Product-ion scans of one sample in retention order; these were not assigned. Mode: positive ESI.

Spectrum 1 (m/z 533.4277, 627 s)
1) 124.0865=29
2) 125.1272=22
3) 145.0381=28
4) 161.1338=24
5) 182.0823=22
6) 214.0958=26
7) 217.1548=22
8) 225.1180=23
9) 256.2616=22
10) 282.2840=25
11) 295.0939=25
12) 351.3173=24
13) 359.8348=22
14) 363.7899=26
15) 376.3589=32
16) 378.3073=21
17) 400.0990=22
18) 408.7858=23
19) 419.3590=24
20) 439.2758=22
21) 454.3641=23
22) 489.4257=23
23) 491.3796=63
24) 530.5275=23
25) 531.3291=34
26) 531.3989=38
27) 531.4433=34
28) 533.4282=100

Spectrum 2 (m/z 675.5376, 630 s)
1) 54.9936=10
2) 125.1293=9
3) 133.0951=10
4) 151.1433=11
5) 175.0987=10
6) 183.1003=11
7) 184.0736=100
8) 185.0803=11
9) 224.1496=9
10) 235.1317=9
11) 255.2347=11
12) 262.2466=10
13) 302.2115=9
14) 313.2794=10
15) 342.3047=12
16) 358.1699=11
17) 369.3806=9
18) 454.2961=9
19) 518.6943=9
20) 523.4588=11
21) 529.3878=9
22) 546.3943=9
23) 583.5694=11
24) 601.3745=10
25) 640.3903=12
26) 672.4837=16
27) 672.5474=9
28) 673.4864=10

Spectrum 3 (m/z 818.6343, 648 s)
1) 86.0960=5
2) 120.9664=4
3) 153.8140=4
4) 155.0664=5
5) 162.9548=5
6) 165.0901=5
7) 184.0732=100
8) 184.1104=6
9) 185.0760=10
10) 186.0846=4
11) 200.1737=4
12) 279.2407=4
13) 282.3040=4
14) 298.0962=4
15) 304.2643=5
16) 338.2932=4
17) 401.2290=4
18) 497.3459=4
19) 591.3505=4
20) 609.5085=4
21) 633.5375=5
22) 636.5258=4
23) 758.5684=20
24) 759.5712=14
25) 760.5881=8
26) 761.5782=8
27) 814.5569=6
28) 818.6311=4

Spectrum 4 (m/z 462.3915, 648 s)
1) 82.0734=36
2) 85.0222=33
3) 86.1053=41
4) 105.0697=35
5) 109.0993=29
6) 121.0670=38
7) 121.0999=39
8) 123.1141=40
9) 135.1161=43
10) 173.0898=34
11) 175.1383=32
12) 199.1374=29
13) 240.1142=30
14) 240.1697=38
15) 268.2652=36
16) 268.3011=30
17) 270.2517=31
18) 301.1759=29
19) 364.1958=31
20) 382.3134=32
21) 394.3406=34
22) 423.3581=32
23) 445.4049=33
24) 446.3913=32
25) 459.3268=30
26) 459.5398=37
27) 460.3831=62
28) 462.3965=100

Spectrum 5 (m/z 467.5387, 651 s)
1) 95.0862=5
2) 96.0793=6
3) 98.9827=5
4) 101.0702=6
5) 109.0995=6
6) 165.1032=6
7) 195.1298=5
8) 214.2489=6
9) 230.2457=5
10) 242.2840=10
11) 243.2856=6
12) 246.1274=5
13) 249.2621=6
14) 260.1782=5
15) 314.3328=5
16) 322.3474=13
17) 323.3576=6
18) 326.3089=22
19) 368.3512=8
20) 406.3706=5
21) 421.4220=5
22) 430.6742=5
23) 443.1555=6
24) 446.3457=5
25) 464.4317=8
26) 465.4221=10
27) 465.4956=5
28) 467.5374=100

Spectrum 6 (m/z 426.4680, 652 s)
1) 83.0851=22
2) 106.0645=17
3) 127.1478=21
4) 132.1017=16
5) 133.0814=17
6) 136.0653=20
7) 161.1225=15
8) 197.1817=17
9) 217.0263=19
10) 227.1390=15
11) 233.2321=17
12) 245.2687=18
13) 247.2576=20
14) 252.0852=15
15) 254.2816=17
16) 259.2908=17
17) 296.3424=20
18) 299.0516=16
19) 309.2784=16
20) 314.3434=15
21) 324.3301=36
22) 325.3290=17
23) 375.9856=15
24) 388.4052=17
25) 396.9370=14
26) 408.4690=18
27) 422.1487=14
28) 426.4648=100

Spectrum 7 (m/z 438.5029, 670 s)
1) 97.0991=10
2) 102.0879=10
3) 103.0966=10
4) 106.0604=8
5) 114.0631=7
6) 116.1081=9
7) 121.0672=7
8) 124.0824=9
9) 125.0562=12
10) 129.0692=11
11) 170.9885=8
12) 186.1871=23
13) 214.2125=8
14) 242.2508=7
15) 270.3165=8
16) 271.2955=8
17) 273.0762=11
18) 280.2908=8
19) 305.3233=9
20) 347.3328=9
21) 391.2585=9
22) 391.3804=10
23) 418.3996=11
24) 420.3661=9
25) 422.3039=10
26) 436.3616=8
27) 436.4835=9
28) 438.5023=100

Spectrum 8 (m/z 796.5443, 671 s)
1) 95.0881=10
2) 131.0847=8
3) 162.9560=21
4) 184.0733=100
5) 185.0803=19
6) 205.1090=10
7) 277.2143=11
8) 283.2619=15
9) 313.0899=9
10) 313.1779=9
11) 442.2521=10
12) 453.2131=9
13) 614.5283=10
14) 651.5336=16
15) 652.5435=13
16) 653.5503=23
17) 654.5506=15
18) 656.5774=10
19) 737.4645=26
20) 738.4614=22
21) 739.4819=27
22) 751.5072=10
23) 760.5912=9
24) 781.5536=10
25) 782.5629=18
26) 793.5448=17
27) 794.5265=10
28) 796.5351=22

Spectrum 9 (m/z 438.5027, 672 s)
1) 95.0868=9
2) 107.0885=7
3) 114.9053=5
4) 124.0932=5
5) 129.9922=7
6) 132.0811=6
7) 132.1131=7
8) 153.0951=6
9) 169.9917=9
10) 181.1128=7
11) 183.0225=8
12) 184.0701=7
13) 187.1466=5
14) 214.1454=5
15) 214.2222=5
16) 226.1304=6
17) 226.2709=8
18) 242.2816=9
19) 270.3140=6
20) 284.3018=5
21) 286.0171=6
22) 321.3316=6
23) 354.3136=8
24) 396.2875=7
25) 396.3469=7
26) 422.1852=6
27) 436.4977=6
28) 438.5005=100

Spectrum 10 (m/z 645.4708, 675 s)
1) 93.0788=25
2) 109.1013=20
3) 164.1489=15
4) 185.1312=19
5) 201.9183=16
6) 211.1276=15
7) 227.1336=18
8) 245.2264=16
9) 248.1706=17
10) 254.2733=15
11) 264.2653=56
12) 265.2033=20
13) 282.2743=20
14) 282.2949=19
15) 295.2884=18
16) 305.2809=16
17) 333.2011=15
18) 353.2675=18
19) 401.2567=16
20) 427.3136=16
21) 469.3752=16
22) 479.3936=19
23) 597.4858=15
24) 599.5672=31
25) 607.5272=19
26) 631.5034=16
27) 643.5259=44
28) 645.4657=100

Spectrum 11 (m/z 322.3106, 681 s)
1) 93.0636=8
2) 99.0796=8
3) 110.0616=11
4) 123.0811=11
5) 124.0490=9
6) 124.0733=9
7) 139.1244=9
8) 149.1001=9
9) 156.0857=9
10) 158.0663=9
11) 160.0845=14
12) 172.0871=8
13) 179.1415=9
14) 180.0630=10
15) 194.1508=8
16) 196.2030=8
17) 202.1164=12
18) 227.1269=12
19) 252.1699=9
20) 259.1786=9
21) 261.2244=13
22) 266.1728=9
23) 278.1449=10
24) 282.3144=9
25) 287.1714=9
26) 320.1673=9
27) 320.2950=10
28) 322.3109=100

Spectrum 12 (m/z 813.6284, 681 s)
1) 86.0943=9
2) 125.0072=6
3) 131.8984=6
4) 146.9810=11
5) 157.0856=6
6) 184.0741=100
7) 185.0711=13
8) 185.0991=6
9) 207.9971=5
10) 211.0587=6
11) 250.1887=6
12) 250.2547=6
13) 253.0740=25
14) 254.0725=8
15) 279.0891=9
16) 297.1117=7
17) 327.1408=5
18) 335.1566=7
19) 388.2679=5
20) 485.2574=9
21) 522.5959=5
22) 554.4211=5
23) 626.5145=7
24) 629.5145=6
25) 629.5569=6
26) 809.6002=7
27) 810.5959=11
28) 811.6006=15

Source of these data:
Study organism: Homo sapiens
MS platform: maXis
Study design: Co-cultures of cystic fibrosis sputum samples with fermented food samples were grown in the WinCF system. Designs include fermented foods alone, sputum alone, sputum with food, and fermented foods at varying pH.
Material: fermented food
Food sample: FF13
Project: CF Sputum vs. Food
Accession: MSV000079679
